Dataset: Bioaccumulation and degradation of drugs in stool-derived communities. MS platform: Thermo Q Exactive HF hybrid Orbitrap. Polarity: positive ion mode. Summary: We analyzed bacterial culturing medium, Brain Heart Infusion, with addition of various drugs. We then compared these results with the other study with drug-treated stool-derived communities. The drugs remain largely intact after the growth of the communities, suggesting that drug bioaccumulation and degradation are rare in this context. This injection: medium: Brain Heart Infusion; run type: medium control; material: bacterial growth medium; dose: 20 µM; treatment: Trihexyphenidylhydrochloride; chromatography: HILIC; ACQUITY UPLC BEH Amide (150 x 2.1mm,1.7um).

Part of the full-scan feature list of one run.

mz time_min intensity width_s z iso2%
436.2164 2.64 1.6e6 6 - -
280.0905 2.64 1.3e6 2 - -
239.1502 2.64 1.2e6 3 - -
447.2273 2.64 9.5e5 3 1 -
171.0765 2.64 9.1e5 3 - -
201.1233 2.64 8.6e5 7 - -
341.1821 2.64 8.5e5 3 - -
265.1218 2.64 7.0e5 2 - -
367.2170 2.64 6.2e5 3 - -
241.0818 2.64 5.4e5 2 - -
342.1556 2.64 4.6e5 2 - -
74.9282 2.64 4.2e5 3 - -
204.0867 2.64 3.7e5 2 - -
220.1311 2.64 3.6e5 2 - -
194.1651 2.64 1.3e6 3 - -
400.1982 2.64 5.5e5 2 - -
507.2116 2.64 5.0e5 2 - -
466.2068 2.64 4.9e5 2 - -
114.1028 2.64 4.4e5 4 - -
557.2757 2.64 4.3e5 2 - -
385.0737 2.64 3.7e5 2 - -
126.0914 2.64 3.5e5 2 - -
465.2013 2.64 3.2e5 2 - -
239.1026 2.65 4.0e6 4 1 -
237.0904 2.65 3.5e6 2 - -
347.1561 2.65 2.0e6 2 - -
337.6791 2.65 1.7e6 2 2 -
130.0500 2.65 1.6e6 6 - -
84.0812 2.65 1.2e6 5 - -
104.5817 2.65 1.1e6 2 - -
198.0737 2.65 1.0e6 2 - -
310.1673 2.65 1.0e6 5 2 -
259.1288 2.65 9.7e5 9 - -
74.9268 2.65 8.3e5 3 - -
216.0979 2.65 8.1e5 4 - -
519.3136 2.65 5.8e5 2 - -
340.1984 2.65 5.5e5 3 - -
65.0394 2.65 5.3e5 3 - -
107.0610 2.65 4.1e5 2 - -
65.0405 2.65 3.8e5 3 - -
440.2504 2.66 4.6e6 2 1 -
343.1977 2.66 2.7e6 10 - -
112.0759 2.66 2.5e6 2 - -
158.0812 2.66 2.3e6 2 - -
528.2655 2.66 1.9e6 2 1 -
133.0739 2.66 1.8e6 2 - -
559.3212 2.66 1.5e6 2 - -
400.2188 2.66 1.4e6 6 - -
254.1863 2.66 8.7e5 2 - -
307.1609 2.66 8.7e5 2 - -
234.1448 2.66 8.3e5 2 - -
114.0663 2.66 7.9e5 3 - -
300.1666 2.66 6.9e5 2 - -
852.4971 2.66 6.9e5 2 - -
147.0764 2.66 6.4e5 4 - -
547.2513 2.66 6.3e5 2 - -
474.2560 2.66 5.5e5 9 - -
315.1554 2.66 5.1e5 6 - -
272.1718 2.66 5.0e5 2 - -
318.1298 2.66 4.4e5 2 - -
177.0884 2.66 4.2e5 2 - -
111.0443 2.66 3.5e5 2 - -
143.1179 2.66 3.4e5 4 - -
267.1088 2.66 4.7e6 2 1 -
331.1976 2.66 3.9e6 3 1 -
264.1013 2.66 2.1e6 2 - -
619.3272 2.66 2.1e6 4 1 -
350.1380 2.66 1.2e6 2 - -
445.2293 2.66 8.8e5 4 - -
164.0918 2.66 8.5e5 4 - -
215.1025 2.66 5.8e5 7 - -
773.4304 2.66 5.8e5 2 - -
350.1737 2.66 4.3e5 6 - -
603.3359 2.66 4.1e5 2 - -
129.0548 2.66 3.7e5 3 - -
329.0052 2.66 3.6e5 13 - -
444.3179 2.66 3.6e5 6 - -
472.3246 2.66 3.2e5 4 - -
198.0873 2.67 4.3e6 2 - -
359.2653 2.67 4.3e6 3 1 -
527.2462 2.67 3.6e6 2 1 -
281.1132 2.67 3.1e6 3 - -
401.2031 2.67 1.9e6 3 - -
458.2608 2.67 1.7e6 3 - -
366.1637 2.67 1.6e6 3 - -
465.2821 2.67 1.4e6 3 1 -
374.1383 2.67 1.3e6 2 - -
266.1864 2.67 1.2e6 2 - -
488.2715 2.67 1.2e6 3 - -
340.1493 2.67 9.4e5 5 - -
531.2778 2.67 9.0e5 2 - -
275.1238 2.67 8.3e5 2 - -
131.0816 2.67 7.7e5 2 - -
464.2145 2.67 7.6e5 2 1 -
314.1710 2.67 7.2e5 5 - -
500.2715 2.67 6.9e5 4 - -
254.1113 2.67 6.6e5 2 - -
590.3027 2.67 6.2e5 3 - -
110.0603 2.67 5.9e5 4 - -
255.1453 2.67 5.4e5 2 - -
812.4513 2.67 5.1e5 2 - -
498.3402 2.67 4.9e5 2 - -
433.2293 2.67 4.8e5 8 - -
69.8116 2.67 3.8e5 2 - -
575.2825 2.68 4.9e6 4 1 -
244.1293 2.68 4.3e6 4 - -
373.2809 2.68 3.2e6 5 1 -
279.1010 2.68 2.5e6 2 - -
562.2541 2.68 2.0e6 2 1 -
157.0608 2.68 1.9e6 2 - -
262.1285 2.68 1.6e6 4 - -
546.2765 2.68 1.2e6 2 - -
195.1129 2.68 1.1e6 2 - -
589.3191 2.68 8.3e5 2 - -
407.2652 2.68 7.2e5 4 - -
388.2074 2.68 6.0e5 5 - -
687.3563 2.68 6.0e5 2 - -
485.2721 2.68 5.3e5 6 - -
767.3567 2.68 4.7e5 2 - -
387.1873 2.68 4.4e5 2 - -
511.2877 2.68 4.2e5 6 - -
291.1551 2.68 4.1e5 4 - -
306.1659 2.68 4.1e6 4 1 -
233.1496 2.68 2.3e6 3 - -
268.1268 2.68 1.8e6 2 - -
277.1395 2.68 1.8e6 5 - -
388.1351 2.68 1.2e6 2 - -
133.0608 2.68 1.1e6 3 - -
325.1487 2.68 9.4e5 2 - -
382.2450 2.68 9.4e5 2 - -
491.2829 2.68 7.7e5 2 - -
499.2877 2.68 6.8e5 5 - -
308.1274 2.68 4.8e5 4 - -
242.1135 2.68 4.4e5 2 - -
118.0613 2.69 1.6e6 2 - -
280.2019 2.69 1.5e6 3 - -
271.1289 2.69 1.3e6 2 - -
276.1378 2.69 9.7e5 2 - -
462.2562 2.69 7.0e5 2 - -
425.2504 2.69 6.7e5 5 - -
459.2450 2.69 5.2e5 2 - -
61.5356 2.69 5.2e5 3 - -
857.4249 2.69 4.6e5 2 - -
524.2467 2.69 4.1e5 3 - -
61.5365 2.69 3.7e5 3 - -
372.1881 2.69 3.5e5 3 - -
497.2721 2.70 4.5e6 3 1 -
290.1711 2.70 3.8e6 2 1 -
528.2303 2.70 2.8e6 2 1 -
83.0608 2.70 2.6e6 2 - -
423.1979 2.70 2.2e6 3 1 -
374.2032 2.70 1.4e6 2 - -
530.2946 2.70 9.6e5 2 - -
527.2819 2.70 9.4e5 4 - -
492.2664 2.70 8.4e5 3 - -
67.2894 2.70 8.1e5 2 - -
565.2619 2.70 6.6e5 3 - -
508.2391 2.70 6.2e5 3 - -
67.2906 2.70 6.1e5 3 - -
577.3343 2.70 6.1e5 2 - -
199.1077 2.70 6.0e5 2 - -
245.1326 2.70 5.2e5 4 - -
273.1446 2.70 5.2e5 4 - -
470.3342 2.70 4.6e5 3 - -
563.3036 2.70 4.5e5 3 - -
490.2509 2.70 4.1e5 8 - -
367.1978 2.70 3.9e5 3 - -
369.1756 2.70 3.9e5 6 - -
586.3198 2.70 3.9e5 3 - -
338.1468 2.70 3.8e5 2 - -
411.2235 2.70 3.6e5 2 - -
514.2626 2.70 3.5e5 3 - -
459.1854 2.70 3.4e5 2 - -
315.1662 2.70 3.7e6 2 - -
214.1186 2.70 2.1e6 2 - -
362.1922 2.70 1.8e6 4 - -
635.2834 2.70 1.1e6 3 - -
419.2139 2.70 8.8e5 6 - -
418.2298 2.70 8.3e5 3 - -
328.1978 2.70 8.2e5 2 - -
892.4459 2.70 7.8e5 2 2 -
391.2189 2.70 6.7e5 2 - -
671.3510 2.70 6.4e5 2 1 -
360.1876 2.70 6.2e5 2 - -
419.2427 2.70 5.4e5 4 - -
206.1023 2.70 5.4e5 2 - -
125.0711 2.70 5.3e5 20 - -
251.1139 2.70 5.0e5 2 - -
503.2819 2.70 4.7e5 3 - -
148.0605 2.70 4.7e5 2 - -
336.1793 2.70 4.0e5 2 - -
130.0631 2.70 4.0e5 2 - -
399.2239 2.70 4.0e5 2 - -
504.2662 2.70 3.9e5 4 - -
330.1662 2.70 3.8e5 3 - -
777.3752 2.70 3.7e5 2 - -
210.0432 2.70 3.6e5 3 - -
755.3935 2.71 3.9e6 3 1 9
466.2275 2.71 3.7e6 3 1 -
311.1237 2.71 1.9e6 2 - -
333.1766 2.71 1.7e6 5 1 -
278.1167 2.71 1.7e6 2 - -
84.0448 2.71 1.6e6 3 - -
646.3402 2.71 1.3e6 2 - -
244.1655 2.71 1.0e6 2 - -
121.0627 2.71 1.0e6 2 - -
373.2560 2.71 9.3e5 2 - -
665.3141 2.71 8.8e5 2 - -
377.2032 2.71 8.4e5 5 - -
385.2081 2.71 8.1e5 3 - -
460.2401 2.71 7.6e5 4 - -
415.2190 2.71 7.4e5 4 - -
879.4568 2.71 6.8e5 3 - -
515.2829 2.71 6.8e5 5 - -
404.2139 2.71 6.7e5 4 - -
344.1345 2.71 6.5e5 4 - -
425.1069 2.71 6.2e5 2 - -
432.2454 2.71 5.8e5 7 - -
143.0816 2.71 5.3e5 2 - -
458.3087 2.71 5.1e5 11 - -
337.1494 2.71 4.1e5 2 - -
540.3180 2.71 3.6e5 5 - -
61.7817 2.71 3.6e5 5 - -
348.1766 2.72 3.7e6 3 1 -
184.0717 2.72 2.7e6 2 - -
456.3182 2.72 2.4e6 4 1 -
76.0399 2.72 1.3e6 3 - -
381.1871 2.72 1.3e6 4 - -
361.2085 2.72 1.2e6 6 - -
288.1555 2.72 1.2e6 2 - -
368.2297 2.72 1.1e6 2 - -
513.3398 2.72 1.1e6 2 - -
545.2356 2.72 1.0e6 2 - -
170.1651 2.72 8.9e5 2 - -
506.2340 2.72 7.5e5 3 - -
413.2026 2.72 7.3e5 3 - -
529.2979 2.72 7.1e5 4 - -
297.1081 2.72 7.0e5 2 - -
260.1243 2.72 6.2e5 4 - -
461.2242 2.72 5.1e5 2 - -
443.2249 2.72 4.8e5 2 - -
227.1391 2.72 4.8e5 3 - -
606.2980 2.72 4.4e5 2 - -
382.1608 2.72 4.4e5 4 - -
111.0597 2.72 3.9e5 2 - -
68.3636 2.72 3.7e5 2 - -
384.1766 2.72 3.6e5 2 - -
304.1504 2.72 4.6e6 3 1 -
244.6470 2.72 2.7e6 2 2 -
571.3086 2.72 2.5e6 2 1 -
134.0812 2.72 1.9e6 2 - -
662.3257 2.72 1.8e6 3 1 -
95.0607 2.72 1.6e6 2 - -
337.1605 2.72 1.3e6 3 - -
359.1925 2.72 1.2e6 3 - -
421.2558 2.72 8.8e5 2 - -
296.1244 2.72 8.5e5 2 - -
609.2286 2.72 7.9e5 2 - -
835.4170 2.72 7.6e5 2 - -
472.2044 2.72 6.6e5 2 - -
152.0567 2.72 6.3e5 2 - -
274.1519 2.72 5.4e5 6 - -
438.2350 2.72 5.2e5 2 - -
393.1782 2.72 3.9e5 2 - -
321.1849 2.72 3.7e5 2 - -
457.2419 2.72 3.6e5 4 - -
344.2010 2.72 3.5e5 2 - -
278.1235 2.72 3.5e5 4 - -
430.2296 2.73 4.8e6 2 1 -
390.1869 2.73 4.2e6 2 1 -
431.2135 2.73 2.2e6 4 - -
488.2875 2.73 2.2e6 2 1 -
528.2661 2.73 2.1e6 3 1 -
450.2560 2.73 1.6e6 3 - -
422.2134 2.73 1.4e6 3 1 -
416.2865 2.73 1.3e6 5 - -
458.2248 2.73 1.1e6 3 - -
868.4048 2.73 1.0e6 2 - -
284.1969 2.73 9.8e5 3 - -
387.1510 2.73 7.8e5 2 - -
409.2192 2.73 7.5e5 2 - -
327.1662 2.73 7.5e5 5 - -
282.1814 2.73 7.1e5 3 - -
423.2600 2.73 5.9e5 3 - -
193.1317 2.73 5.8e5 3 - -
388.1954 2.73 5.2e5 2 - -
239.1139 2.73 5.0e5 4 - -
447.2086 2.73 3.8e5 6 - -
579.8657 2.73 3.6e5 2 - -
357.1768 2.74 3.1e6 2 1 -
376.1715 2.74 2.9e6 5 - -
91.5521 2.74 2.5e6 2 - -
110.0715 2.74 1.9e6 3 - -
301.1505 2.74 1.8e6 4 - -
91.5540 2.74 1.7e6 2 - -
251.1503 2.74 1.5e6 2 - -
559.3274 2.74 1.4e6 2 - -
162.0761 2.74 1.2e6 3 - -
516.2669 2.74 1.0e6 2 - -
385.2558 2.74 8.6e5 7 - -
471.2565 2.74 8.5e5 5 - -
284.1218 2.74 7.7e5 2 - -
472.2399 2.74 7.3e5 7 - -
158.1176 2.74 6.3e5 9 - -
269.1243 2.74 5.6e5 4 - -
235.1190 2.74 5.3e5 12 - -
354.2138 2.74 4.6e5 2 - -
406.1820 2.74 4.6e5 2 - -
91.8030 2.74 4.3e5 2 - -
451.2650 2.74 4.2e5 5 - -
292.1029 2.74 3.7e5 2 - -
225.1233 2.74 3.5e5 2 - -
157.0972 2.74 1.9e6 2 - -
212.1757 2.74 1.8e6 3 - -
478.2300 2.74 1.3e6 2 1 -
129.1023 2.74 1.3e6 2 - -
275.1351 2.74 1.1e6 2 - -
393.2498 2.74 1.1e6 2 - -
316.1504 2.74 1.1e6 2 - -
64.7019 2.74 9.1e5 2 - -
218.1137 2.74 8.2e5 5 - -
474.3285 2.74 8.1e5 2 - -
338.1353 2.74 6.0e5 4 - -
496.7614 2.74 5.8e5 2 - -
223.1555 2.74 5.6e5 2 - -
224.1129 2.74 5.2e5 4 - -
234.1239 2.74 5.2e5 2 - -
354.0789 2.74 4.9e5 2 - -
64.7030 2.74 4.8e5 2 - -
567.2755 2.74 4.7e5 2 - -
377.2217 2.74 4.6e5 2 - -
302.1456 2.74 4.5e5 2 - -
319.7155 2.74 3.8e5 2 - -
145.5788 2.74 3.7e5 2 - -
310.1398 2.75 3.0e6 2 1 -
573.3145 2.75 2.2e6 3 1 -
231.1106 2.75 2.0e6 2 - -
595.3200 2.75 1.9e6 2 - -
263.1140 2.75 1.4e6 2 - -
543.2769 2.75 1.2e6 3 - -
375.2390 2.75 9.4e5 2 - -
279.1451 2.75 8.0e5 2 - -
322.1430 2.75 7.6e5 3 - -
386.2033 2.75 7.6e5 3 - -
212.1030 2.75 6.7e5 8 - -
295.2495 2.75 6.3e5 3 - -
242.1249 2.75 5.6e5 2 - -
288.1664 2.75 5.4e5 4 - -
638.4231 2.75 5.1e5 3 - -
363.1871 2.75 4.6e5 3 - -
661.2863 2.75 4.6e5 2 - -
264.1013 2.75 4.0e5 2 - -
240.1706 2.75 3.8e5 2 - -
392.2387 2.75 3.2e5 4 - -
179.1284 2.76 1.2e6 3 - -
659.3358 2.76 9.1e5 2 - -
562.2722 2.76 7.4e5 2 - -
674.2993 2.76 4.7e5 2 - -
326.1345 2.76 4.7e5 3 - -
502.3234 2.76 4.7e5 3 - -
280.1672 2.76 3.8e5 3 - -
654.8618 2.76 3.2e5 2 - -
334.1607 2.76 4.7e6 4 1 -
142.0975 2.76 3.5e6 2 - -
437.2509 2.76 3.4e6 5 - -
336.2281 2.76 3.1e6 2 1 -
345.2497 2.76 2.5e6 2 1 -
360.1501 2.76 2.5e6 2 - -
422.2493 2.76 1.8e6 3 - -
557.3657 2.76 1.4e6 4 1 -
446.2245 2.76 1.2e6 4 - -
287.1171 2.76 1.1e6 2 - -
254.6478 2.76 9.5e5 2 - -
499.2585 2.76 7.8e5 3 - -
404.7555 2.76 7.5e5 2 - -
258.1557 2.76 6.8e5 4 - -
718.3608 2.76 6.2e5 2 - -
265.1297 2.76 6.0e5 3 - -
647.3241 2.76 4.7e5 2 - -
601.3188 2.76 4.3e5 4 - -
300.1555 2.76 3.7e5 7 - -
465.1651 2.77 4.3e6 2 1 -
149.0267 2.77 3.9e6 2 - -
374.6887 2.77 3.6e6 2 - -
375.1881 2.77 3.0e6 5 1 -
368.2296 2.77 2.7e6 2 - -
253.0932 2.77 2.6e6 2 - -
233.1496 2.77 2.2e6 2 - -
304.1612 2.77 1.6e6 2 - -
357.1882 2.77 1.3e6 2 - -
722.3176 2.77 1.3e6 3 1 -
653.3621 2.77 1.3e6 2 1 -
687.3329 2.77 1.3e6 3 2 -
188.0352 2.77 1.1e6 2 - -
180.0866 2.77 9.6e5 3 - -
334.1437 2.77 6.8e5 2 - -
377.1748 2.77 4.5e5 4 - -
231.0976 2.78 2.2e6 2 - -
383.2038 2.78 1.9e6 3 - -
274.0920 2.78 1.8e6 5 - -
